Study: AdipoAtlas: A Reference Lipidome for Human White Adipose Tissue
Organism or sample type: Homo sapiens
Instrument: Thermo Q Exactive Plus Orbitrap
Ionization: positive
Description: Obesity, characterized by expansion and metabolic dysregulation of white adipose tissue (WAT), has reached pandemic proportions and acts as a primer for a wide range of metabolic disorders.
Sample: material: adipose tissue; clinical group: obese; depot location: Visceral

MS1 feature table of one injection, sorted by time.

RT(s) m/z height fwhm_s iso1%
252 631.915 1.5e6 17 15
253 579.293 3.0e6 9 -
253 609.400 1.7e6 17 63
253 587.387 1.4e6 18 -
253 207.093 8.1e5 10 -
253 149.027 7.0e5 10 -
254 543.361 7.9e5 19 -
254 274.188 7.6e5 9 -
254 500.330 7.0e5 4 -
254 279.153 6.4e5 5 -
254 632.417 5.3e5 17 42
254 279.167 1.4e6 5 12
254 565.374 1.1e6 18 25
254 303.232 9.2e5 13 26
254 382.370 6.8e5 11 -
255 214.095 5.9e5 8 -
255 118.065 2.1e6 139 -
256 102.092 2.9e6 48 -
256 125.986 1.5e6 133 -
257 450.379 2.5e6 11 28
257 521.348 5.8e5 18 73
258 214.085 7.1e5 10 -
261 399.251 2.0e6 11 19
261 286.238 7.4e5 11 -
262 214.084 7.3e5 11 -
264 146.980 4.0e6 80 -
265 331.227 5.9e5 10 22
266 316.248 1.1e6 11 19
267 479.252 3.6e6 11 26
267 495.225 2.1e6 13 28
267 502.327 1.1e6 11 31
267 338.230 1.0e6 11 24
267 247.227 4.7e6 10 -
268 264.253 1.5e6 11 16
268 214.095 9.3e5 22 -
269 291.253 7.7e5 11 17
269 248.230 6.7e5 11 -
269 308.279 9.4e5 12 16
270 214.084 7.1e5 9 -
273 518.323 4.2e6 11 30
276 494.324 2.8e6 15 26
276 330.264 2.2e6 10 21
276 352.246 1.2e6 10 21
276 130.086 6.8e5 11 7
276 283.149 1.7e6 10 12
276 454.374 6.1e5 16 33
278 310.238 4.1e6 9 18
278 107.050 7.6e5 10 -
279 410.347 6.7e5 19 -
279 366.321 6.6e5 19 -
281 214.084 7.5e5 17 -
284 214.095 8.5e5 5 -
285 512.343 1.5e6 11 53
285 534.356 1.0e6 12 58
285 490.831 1.0e6 12 40
285 556.369 6.3e5 9 -
286 100.076 5.8e6 22 -
286 329.211 1.8e6 10 22
286 114.092 1.1e6 152 -
286 220.935 7.9e5 174 -
287 490.330 2.1e6 12 19
288 468.317 2.3e6 13 46
289 269.190 6.4e5 10 -
290 446.303 2.1e6 13 49
291 301.216 1.9e6 9 22
291 786.520 9.5e5 11 43
291 341.211 7.7e5 10 -
291 402.277 5.4e5 10 42
291 424.290 1.4e6 12 43
291 104.107 1.0e6 23 -
291 830.547 7.2e5 12 44
291 441.329 5.4e5 10 -
292 742.494 1.1e6 10 42
292 492.345 8.0e5 9 47
293 419.316 6.1e5 15 43
294 470.332 1.1e6 9 50
294 698.468 8.9e5 12 -
295 654.442 7.6e5 12 33
296 448.319 1.4e6 9 48
296 426.306 1.4e6 12 50
296 302.297 6.5e5 11 -
296 102.092 2.4e6 9 -
298 214.084 7.9e5 11 -
298 283.282 1.7e6 12 9
298 404.293 9.1e5 10 -
299 746.525 1.0e6 11 42
299 790.552 8.5e5 8 37
301 104.107 2.3e6 4 -
302 332.331 1.7e6 11 -
302 544.340 5.3e6 12 33
302 532.338 1.8e6 10 29
302 702.499 1.4e6 10 39
303 658.473 1.3e6 11 39
304 214.084 7.1e5 5 -
304 496.348 6.0e5 9 27
304 452.322 1.0e6 10 -
306 100.076 6.2e6 13 -
306 149.023 1.8e6 5 -
306 614.447 1.6e6 10 30
306 522.437 1.5e6 10 33
306 424.342 8.6e5 12 32
306 556.442 5.9e5 13 -
306 353.222 5.3e5 9 24
306 570.421 1.6e6 11 32
306 512.416 5.6e5 16 -
307 316.285 5.3e5 11 27
307 320.201 6.4e5 10 30
309 526.395 2.1e6 10 30
309 468.390 6.2e5 21 27
310 372.274 9.7e5 10 -
311 403.233 2.7e6 10 25
311 425.214 2.0e6 9 20
311 104.107 4.6e6 18 5
311 482.369 3.2e6 10 26
311 542.322 1.1e6 13 -
312 424.363 7.1e5 20 23
313 522.346 6.2e5 13 -
314 214.084 7.1e5 13 -
314 438.342 4.5e6 10 27
314 219.174 5.5e5 12 23
315 394.316 4.9e6 10 -
315 482.324 1.9e6 13 25
315 377.290 1.1e6 9 22
315 358.259 7.6e5 10 -
316 395.320 1.1e6 10 -
317 355.245 6.1e5 9 22
317 350.290 4.7e6 10 22
318 227.200 3.4e6 10 14
318 311.219 3.0e6 9 18
318 289.237 2.8e6 10 18
318 333.263 2.0e6 9 22
318 306.264 1.3e6 10 16
318 634.452 6.0e5 12 -
318 380.337 5.4e5 27 23
318 590.426 8.7e5 11 38
319 214.084 8.3e5 12 -
320 546.400 9.1e5 13 -
320 107.050 6.2e5 9 -
321 324.253 2.3e6 9 24
321 228.232 7.7e5 11 -
321 251.164 5.3e5 9 -
322 272.258 1.0e6 10 -
322 502.374 9.4e5 13 -
323 214.094 7.1e5 9 12
324 141.000 3.1e6 95 -
324 103.956 1.2e6 115 -
324 214.095 8.5e5 63 10
325 458.347 9.4e5 12 -
325 271.206 8.1e5 9 19
326 149.023 1.6e6 61 -
326 261.242 2.1e6 10 16
326 278.269 8.8e5 10 19
328 372.274 1.9e6 9 20
328 370.295 1.2e6 12 21
328 414.321 1.0e6 13 -
328 172.097 1.0e6 10 11
328 394.256 6.6e5 9 25
328 330.337 5.5e5 12 26
329 326.269 8.0e5 13 22
330 100.076 6.1e6 5 -
332 551.309 6.6e5 11 42
333 278.248 6.9e5 9 24
333 539.026 5.9e5 18 -
333 214.084 7.4e5 16 -
335 568.376 5.4e5 20 -
336 114.092 1.1e6 37 -
336 711.468 7.6e5 20 79
336 733.481 7.4e5 21 70
336 421.306 6.8e5 10 24
336 755.495 5.8e5 21 81
338 310.274 2.3e6 10 -
338 214.084 8.6e5 20 -
338 350.267 2.7e6 9 20
339 689.455 7.3e5 20 -
339 284.331 5.7e5 11 -
342 667.442 6.9e5 20 70
343 100.076 5.6e6 11 -
343 689.957 5.7e5 22 44
344 326.378 3.1e6 11 25
344 226.951 1.3e6 167 -
344 164.921 6.3e5 254 -
344 623.416 5.8e5 20 -
346 102.092 2.7e6 45 -
347 228.232 1.1e6 10 19
348 311.294 9.1e5 9 -
348 645.429 6.7e5 21 29
350 298.347 4.8e6 12 21
350 546.355 1.0e6 16 32
352 214.095 6.5e5 11 -
353 594.494 7.1e5 9 40
353 518.322 7.0e5 14 29
355 102.092 2.9e6 31 -
355 466.337 6.8e5 9 -
356 482.405 7.5e5 29 -
357 526.431 6.6e5 24 27
358 146.980 4.1e6 87 -
359 422.311 8.9e5 9 24
359 214.095 7.2e5 9 -
360 146.980 3.9e6 3 -
360 214.085 7.0e5 3 -
